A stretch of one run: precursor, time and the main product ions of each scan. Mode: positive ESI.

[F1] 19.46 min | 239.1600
- large (>33%): 207.023, 221.173
- medium (8-33%): 111.060, 133.145, 139.127, 151.102, 157.042, 163.178, 165.137, 177.048, 179.129, 193.099, 206.191, 208.151, 220.263, 222.076
- small (<8%): 183.047, 192.105

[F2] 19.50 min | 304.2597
- large (>33%): 212.234, 271.259
- medium (8-33%): 245.937, 272.278, 273.170, 287.100
- small (<8%): 215.175, 285.215, 286.184

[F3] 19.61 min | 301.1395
- large (>33%): 240.076, 242.759, 244.999, 269.156
- medium (8-33%): 241.107, 246.069, 255.242, 271.108, 284.296, 285.301
- small (<8%): 170.997, 185.090, 197.145, 225.229, 234.027, 256.175, 257.055, 272.978

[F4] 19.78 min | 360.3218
- large (>33%): 327.279, 329.192
- medium (8-33%): 233.135, 257.138, 287.151, 341.204, 343.292
- small (<8%): 185.226, 249.135, 261.139, 299.226, 315.182, 323.182

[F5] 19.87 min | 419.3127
- large (>33%): 293.165, 387.251
- medium (8-33%): 149.057, 274.865, 294.165, 360.958, 375.233, 386.227, 389.239, 401.224
- small (<8%): 292.187, 321.226, 333.183, 351.095, 359.333, 388.275, 400.364, 402.279

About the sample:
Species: Mus musculus
Mass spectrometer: LTQ FT
Material: spinal cord tissue section
Dataset: mouse embryo tissue section nanoDESI data dependent collection
MassIVE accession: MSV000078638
